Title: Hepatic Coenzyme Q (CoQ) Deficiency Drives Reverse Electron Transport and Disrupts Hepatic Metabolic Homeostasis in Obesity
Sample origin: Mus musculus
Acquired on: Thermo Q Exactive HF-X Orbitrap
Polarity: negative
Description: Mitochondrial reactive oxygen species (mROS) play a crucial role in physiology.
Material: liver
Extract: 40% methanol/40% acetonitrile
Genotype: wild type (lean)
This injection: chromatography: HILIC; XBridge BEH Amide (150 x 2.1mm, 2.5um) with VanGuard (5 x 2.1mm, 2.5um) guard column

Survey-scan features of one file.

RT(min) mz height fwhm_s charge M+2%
0.14 105.955 6.6e4 32 - -
0.21 140.987 2.1e4 12 - -
0.28 134.894 1.3e4 21 - -
0.46 154.948 1.1e5 28 - -
0.53 140.925 1.5e4 13 - -
0.53 126.905 1.5e4 16 - -
0.58 173.958 5.6e4 35 - -
0.72 105.955 6.5e4 8 - -
0.72 232.925 2.8e4 41 - -
0.74 76.970 1.3e5 55 - -
0.74 374.992 1.3e5 70 - -
0.74 180.924 1.3e5 69 - -
0.74 181.010 1.1e5 68 - -
0.74 178.944 1.1e5 61 - -
0.74 179.919 1.1e5 68 - -
0.74 381.009 1.0e5 53 - -
0.74 338.999 1.0e5 68 - -
0.74 322.967 8.6e4 68 - -
0.74 116.973 8.4e4 61 - -
0.74 246.981 7.6e4 68 - -
0.74 173.958 7.3e4 33 - -
0.74 332.982 5.8e4 70 - -
0.74 252.970 5.8e4 71 - -
0.74 280.957 5.5e4 70 - -
0.74 178.816 5.2e4 69 - -
0.74 181.917 5.0e4 68 - -
0.74 174.955 4.8e4 62 - -
0.74 179.038 4.7e4 49 - -
0.74 305.023 4.5e4 68 - -
0.74 254.961 4.3e4 64 - -
0.74 346.929 4.2e4 68 - -
0.74 180.943 4.0e4 61 - -
0.74 414.985 4.0e4 68 - -
0.74 404.971 3.9e4 52 - -
0.74 142.996 3.7e4 61 - -
0.74 273.886 3.6e4 67 - -
0.74 362.960 3.5e4 68 - -
0.74 456.995 3.5e4 68 - -
0.74 263.013 3.2e4 44 - -
0.74 198.954 3.0e4 70 - -
0.74 118.970 3.0e4 60 - -
0.74 286.974 2.8e4 68 - -
0.74 141.048 2.7e4 28 - -
0.74 116.918 2.5e4 58 - -
0.74 162.960 2.5e4 68 - -
0.74 304.918 2.4e4 68 - -
0.74 463.012 2.4e4 49 - -
0.74 352.946 2.3e4 8 - -
0.74 228.932 2.2e4 64 - -
0.74 416.976 2.2e4 28 - -
0.74 100.986 2.1e4 63 - -
0.74 214.985 2.1e4 42 - -
0.74 75.009 1.9e4 15 - -
0.74 134.894 1.8e4 17 - -
0.74 428.932 1.8e4 28 - -
0.74 270.926 1.8e4 65 - -
0.74 184.919 1.7e4 67 - -
0.74 356.955 1.7e4 45 - -
0.74 187.101 1.7e4 65 - -
0.74 356.943 1.6e4 70 - -
0.74 206.943 1.5e4 43 - -
0.74 156.999 1.5e4 65 - -
0.74 164.929 1.4e4 63 - -
0.74 432.941 1.3e4 22 - -
0.77 196.994 6.5e4 64 - -
0.77 270.943 3.0e4 68 - -
0.86 207.927 1.9e4 68 - -
0.88 486.974 1.5e4 60 - -
0.93 238.757 2.5e4 60 - -
0.93 352.929 1.7e4 64 - -
0.95 182.940 1.7e4 55 - -
0.95 422.915 1.6e4 67 - -
0.95 492.962 1.4e4 66 - -
0.98 236.759 1.3e5 60 - -
0.98 223.020 1.2e5 71 - -
0.98 251.839 2.3e4 65 - -
1.02 421.002 3.6e4 68 - -
1.02 345.016 1.9e4 45 - -
1.02 444.963 1.7e4 68 - -
1.02 155.947 1.5e4 43 - -
1.04 114.920 5.0e4 68 - -
1.04 160.908 4.4e4 69 - -
1.04 232.979 4.3e4 66 - -
1.04 236.953 3.4e4 52 - -
1.04 216.924 2.0e4 46 - -
1.04 258.987 1.5e4 39 - -
1.06 195.906 4.7e4 43 - -
1.06 96.978 3.0e4 62 - -
1.06 143.916 2.7e4 41 - -
1.06 134.894 2.5e4 10 - -
1.06 114.934 2.4e4 12 - -
1.06 140.987 2.3e4 12 - -
1.06 328.984 2.2e4 66 - -
1.06 141.048 2.1e4 19 - -
1.06 134.838 2.0e4 9 - -
1.06 272.883 1.6e4 49 - -
1.06 257.999 1.3e4 16 - -
1.09 459.294 9.2e4 4 - -
1.09 117.929 6.4e4 16 - -
1.09 721.507 6.2e4 5 1 -
